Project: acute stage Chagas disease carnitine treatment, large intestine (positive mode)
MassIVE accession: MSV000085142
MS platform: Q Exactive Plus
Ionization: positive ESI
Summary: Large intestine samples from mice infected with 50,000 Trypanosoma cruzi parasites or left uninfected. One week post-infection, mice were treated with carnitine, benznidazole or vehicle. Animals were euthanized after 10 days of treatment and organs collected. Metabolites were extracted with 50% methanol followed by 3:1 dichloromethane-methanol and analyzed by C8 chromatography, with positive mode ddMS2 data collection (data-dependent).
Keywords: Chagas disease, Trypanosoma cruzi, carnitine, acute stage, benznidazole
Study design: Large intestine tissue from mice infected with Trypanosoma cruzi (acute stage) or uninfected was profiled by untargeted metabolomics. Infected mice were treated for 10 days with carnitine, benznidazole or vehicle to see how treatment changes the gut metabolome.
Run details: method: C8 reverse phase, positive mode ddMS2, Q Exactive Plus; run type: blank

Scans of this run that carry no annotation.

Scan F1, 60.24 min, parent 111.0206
<pre>
88.005(10000)
97.010(1881)
78.999(1508)
56.965(587)
79.018(452)
83.061(368)
111.021(357)
60.045(310)
</pre>

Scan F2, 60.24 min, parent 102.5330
<pre>
56.965(10000)
79.018(3752)
70.013(3591)
59.061(456)
61.008(426)
88.023(331)
58.066(291)
74.097(274)
95.866(226)
60.045(208)
</pre>

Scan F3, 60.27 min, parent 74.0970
<pre>
74.097(10000)
56.050(4258)
57.034(1675)
57.045(403)
57.070(127)
70.066(109)
</pre>

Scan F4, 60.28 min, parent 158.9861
<pre>
117.960(10000)
97.992(5840)
76.933(5347)
58.961(5244)
116.002(5034)
90.977(4167)
136.008(1858)
56.965(1418)
135.970(1360)
117.998(1302)
134.012(1296)
115.047(1180)
139.017(1162)
94.944(1140)
158.986(1033)
76.928(787)
106.042(756)
157.028(569)
100.076(444)
64.978(415)
118.967(217)
72.081(204)
</pre>

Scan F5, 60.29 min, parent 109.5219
<pre>
87.004(10000)
77.999(5459)
69.045(881)
72.938(396)
90.948(343)
96.009(316)
86.007(287)
98.014(269)
68.994(225)
68.050(219)
82.066(218)
</pre>

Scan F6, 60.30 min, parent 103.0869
<pre>
59.061(10000)
56.965(7598)
79.018(1686)
58.961(1375)
70.013(1109)
80.016(869)
91.028(618)
59.007(486)
100.025(423)
71.011(411)
85.076(381)
68.012(374)
59.962(212)
88.023(206)
82.014(202)
</pre>

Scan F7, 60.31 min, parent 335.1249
<pre>
335.123(10000)
266.899(2046)
216.922(724)
64.978(617)
296.873(533)
218.117(469)
70.887(414)
</pre>

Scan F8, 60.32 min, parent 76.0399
<pre>
58.066(10000)
59.037(9966)
76.040(9272)
58.029(1700)
</pre>

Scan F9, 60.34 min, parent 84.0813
<pre>
84.081(10000)
56.050(2423)
67.055(203)
55.055(191)
57.054(110)
57.071(66)
82.066(53)
</pre>

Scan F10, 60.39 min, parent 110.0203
<pre>
87.004(10000)
77.999(5498)
69.045(757)
110.020(525)
96.010(475)
72.937(379)
68.994(244)
68.050(209)
90.948(208)
</pre>

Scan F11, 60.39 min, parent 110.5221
<pre>
88.005(10000)
87.004(4924)
77.999(2144)
97.010(1952)
78.999(1318)
56.965(745)
69.045(726)
79.018(721)
60.045(407)
83.061(325)
90.948(290)
72.938(258)
99.014(228)
</pre>

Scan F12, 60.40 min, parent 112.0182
<pre>
89.002(10000)
95.024(2879)
98.007(2664)
79.997(1344)
69.045(883)
112.018(687)
88.005(635)
70.066(542)
56.965(361)
84.081(268)
94.040(265)
101.011(264)
95.061(259)
77.013(247)
100.014(215)
</pre>

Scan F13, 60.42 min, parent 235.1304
<pre>
235.130(10000)
189.043(2983)
56.965(2627)
58.961(2070)
90.977(1625)
171.033(1619)
64.978(1475)
99.987(651)
166.941(567)
81.070(521)
211.950(450)
170.924(446)
153.022(431)
69.070(417)
67.055(400)
152.890(387)
73.048(370)
98.976(344)
211.985(340)
57.071(338)
</pre>

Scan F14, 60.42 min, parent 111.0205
<pre>
88.005(10000)
97.010(2444)
78.999(1848)
56.965(902)
79.018(692)
60.045(650)
111.020(343)
83.061(284)
</pre>

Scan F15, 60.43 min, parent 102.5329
<pre>
56.965(10000)
79.018(4045)
70.013(3945)
88.023(826)
61.008(746)
59.061(685)
72.081(222)
58.066(208)
</pre>

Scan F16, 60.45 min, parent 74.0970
<pre>
74.097(10000)
56.050(4148)
57.034(1620)
57.045(374)
70.066(105)
</pre>

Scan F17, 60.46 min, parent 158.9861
<pre>
117.960(10000)
76.933(6157)
97.992(5952)
58.961(4512)
90.977(4402)
116.002(3723)
158.986(1578)
94.944(1482)
56.965(1459)
117.998(1345)
136.008(1342)
115.047(1339)
134.013(1207)
139.018(1107)
76.928(1084)
135.970(1062)
106.042(696)
72.081(529)
118.968(394)
84.960(248)
64.978(243)
70.031(242)
</pre>

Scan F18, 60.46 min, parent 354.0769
<pre>
354.076(10000)
132.987(7939)
244.078(3179)
336.065(2585)
104.993(2078)
216.024(1466)
62.982(1343)
146.018(1117)
226.068(965)
104.008(809)
172.034(567)
72.081(279)
88.998(209)
206.040(184)
</pre>

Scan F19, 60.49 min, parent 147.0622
<pre>
123.964(10000)
64.928(4670)
105.954(1350)
147.064(934)
56.965(218)
</pre>

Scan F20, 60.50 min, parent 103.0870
<pre>
59.061(10000)
56.965(6416)
79.018(1487)
58.961(1091)
70.013(770)
80.016(601)
86.060(443)
85.076(406)
100.025(354)
71.011(353)
91.028(335)
68.012(333)
60.045(323)
58.066(322)
</pre>

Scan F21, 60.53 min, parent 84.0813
<pre>
84.081(10000)
56.050(2272)
67.055(196)
55.055(172)
57.054(134)
57.070(61)
82.065(59)
</pre>

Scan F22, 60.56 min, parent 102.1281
<pre>
56.965(10000)
70.013(4236)
79.018(4060)
102.128(1450)
61.008(861)
88.023(795)
</pre>

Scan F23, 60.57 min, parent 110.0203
<pre>
87.004(10000)
77.999(5342)
69.045(679)
96.010(565)
72.937(471)
110.020(436)
90.948(293)
68.994(205)
</pre>

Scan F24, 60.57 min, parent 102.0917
<pre>
56.965(10000)
79.018(4219)
70.013(3975)
61.008(696)
88.023(559)
102.091(452)
</pre>

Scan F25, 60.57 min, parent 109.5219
<pre>
87.004(10000)
77.999(5229)
69.045(874)
72.938(417)
96.010(334)
86.007(330)
90.948(300)
98.014(272)
68.994(230)
82.066(222)
68.050(220)
</pre>

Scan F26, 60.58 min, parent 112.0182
<pre>
89.002(10000)
98.007(2193)
95.024(2191)
79.997(1095)
69.045(819)
88.005(705)
112.018(610)
70.066(420)
94.040(288)
84.081(283)
101.011(280)
56.965(250)
77.013(247)
100.012(212)
95.061(205)
</pre>

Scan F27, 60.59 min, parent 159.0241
<pre>
117.960(10000)
97.992(5713)
76.933(5298)
58.961(4338)
90.977(3901)
116.002(3740)
134.013(1396)
94.944(1394)
136.008(1282)
56.965(1200)
117.998(1067)
139.018(972)
135.970(900)
76.928(868)
115.047(638)
106.041(518)
72.081(437)
118.967(422)
64.978(393)
157.029(200)
</pre>

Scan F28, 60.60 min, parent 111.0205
<pre>
88.005(10000)
97.010(2260)
78.999(1239)
56.965(833)
79.018(479)
60.045(434)
111.020(309)
83.061(238)
</pre>

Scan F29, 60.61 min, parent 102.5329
<pre>
56.965(10000)
79.018(4207)
70.013(3567)
88.023(834)
61.008(764)
59.061(754)
58.066(309)
74.097(285)
84.081(226)
</pre>

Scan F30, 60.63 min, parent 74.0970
<pre>
74.097(10000)
56.050(4316)
57.034(1543)
57.045(361)
70.066(93)
57.070(91)
</pre>
